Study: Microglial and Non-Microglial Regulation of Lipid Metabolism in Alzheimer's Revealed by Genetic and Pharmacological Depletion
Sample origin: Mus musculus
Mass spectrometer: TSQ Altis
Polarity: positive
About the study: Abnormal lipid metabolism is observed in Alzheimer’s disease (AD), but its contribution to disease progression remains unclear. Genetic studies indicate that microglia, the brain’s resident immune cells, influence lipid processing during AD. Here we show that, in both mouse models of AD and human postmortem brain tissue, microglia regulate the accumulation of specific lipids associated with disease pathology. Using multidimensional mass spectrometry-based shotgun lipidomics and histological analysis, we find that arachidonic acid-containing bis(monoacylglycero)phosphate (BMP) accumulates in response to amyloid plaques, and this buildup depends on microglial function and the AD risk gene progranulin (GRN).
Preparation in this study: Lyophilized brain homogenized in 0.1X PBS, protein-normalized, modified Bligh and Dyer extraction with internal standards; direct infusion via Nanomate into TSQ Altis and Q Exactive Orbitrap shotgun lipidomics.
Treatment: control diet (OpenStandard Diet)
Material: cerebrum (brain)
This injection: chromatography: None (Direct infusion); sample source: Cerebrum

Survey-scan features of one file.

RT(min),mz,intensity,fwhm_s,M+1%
0.99,642.0,2.6e5,262,-
1.00,970.0,4.5e5,254,72
1.00,857.8,4.2e5,269,-
1.00,901.9,3.5e5,246,-
1.00,968.0,3.4e5,262,-
1.00,998.9,3.4e5,270,-
1.00,968.6,3.2e5,267,-
1.00,878.6,3.1e5,260,-
1.00,881.6,2.8e5,252,-
1.00,729.2,2.7e5,250,-
1.00,966.0,2.7e5,275,90
1.00,892.4,2.7e5,262,-
1.00,993.1,2.6e5,259,-
1.00,960.7,2.6e5,273,-
5.02,996.1,4.1e5,251,81
5.02,852.6,3.9e5,282,86
5.02,865.3,3.0e5,246,-
5.02,891.4,2.8e5,249,-
5.02,958.5,2.7e5,251,-
5.02,660.7,2.7e5,244,-
5.02,827.2,2.6e5,248,-
5.02,982.9,2.5e5,260,-
5.04,888.8,3.1e5,284,-
5.04,937.5,3.1e5,261,-
5.04,949.4,2.8e5,257,83
5.04,875.7,2.6e5,280,-
5.04,994.6,2.6e5,275,-
5.04,944.9,2.5e5,260,-
5.05,674.4,4.8e5,270,-
5.05,899.7,4.7e5,286,-
5.05,933.5,4.2e5,260,-
5.05,934.9,4.0e5,245,-
5.05,986.3,3.4e5,6,72
5.05,953.4,2.9e5,248,-
5.05,882.4,2.9e5,255,-
5.05,883.3,2.8e5,277,-
5.05,984.1,2.8e5,248,-
5.05,936.8,2.8e5,263,-
5.06,749.2,4.3e5,247,-
5.06,668.5,3.6e5,246,-
5.06,878.8,2.8e5,253,-
5.06,713.3,2.7e5,11,-
5.06,992.8,2.6e5,285,-
5.06,944.1,2.5e5,253,-
5.06,637.4,2.4e5,271,-
5.08,748.7,7.6e5,4,-
5.08,722.3,4.8e5,253,-
5.08,925.7,3.7e5,257,-
5.08,954.7,3.5e5,285,-
5.08,894.5,3.2e5,273,-
5.08,996.7,2.9e5,258,96
5.08,611.5,2.6e5,252,-
5.08,698.5,2.6e5,265,-
5.08,951.7,2.4e5,263,-
5.09,941.7,3.7e5,292,-
5.09,613.6,3.5e5,5,-
5.09,671.9,3.4e5,252,-
5.09,945.6,3.3e5,266,-
5.09,903.0,2.7e5,252,-
5.10,864.0,2.6e5,269,-
5.12,908.6,2.7e5,282,-
5.14,931.8,4.0e5,271,-
5.16,984.4,2.7e5,30,-
5.16,892.8,2.4e5,276,-
5.17,722.6,8.2e5,9,-
5.17,715.8,4.5e5,7,-
5.17,899.4,4.5e5,7,-
5.17,861.3,3.4e5,36,72
5.17,884.1,3.3e5,260,-
5.17,876.7,2.8e5,9,-
5.17,928.9,2.7e5,275,-
5.17,948.5,2.4e5,268,-
5.18,903.7,3.5e5,290,-
5.18,910.9,3.2e5,9,-
5.18,909.4,2.9e5,269,-
5.18,877.7,2.8e5,5,-
5.18,970.3,2.7e5,7,-
5.18,874.0,2.6e5,10,-
5.18,930.9,2.5e5,10,-
5.20,871.7,4.2e5,359,-
5.20,854.7,3.8e5,9,-
5.20,953.7,2.9e5,12,-
5.20,989.9,2.8e5,274,-
5.20,879.5,2.7e5,266,-
5.20,886.2,2.4e5,5,-
5.21,913.4,4.6e5,5,-
5.21,984.8,2.8e5,254,94
5.21,979.8,2.7e5,11,-
5.21,918.3,2.5e5,16,-
5.21,928.0,2.5e5,6,-
5.21,637.5,2.4e5,16,-
5.22,672.7,6.0e5,8,-
5.22,944.6,3.2e5,7,-
5.22,958.1,2.7e5,33,-
5.22,973.8,2.4e5,11,-
5.24,657.5,5.8e5,14,-
5.24,955.7,4.4e5,271,90
5.24,941.9,3.7e5,34,90
5.24,971.8,3.2e5,319,-
5.24,951.4,2.8e5,46,-
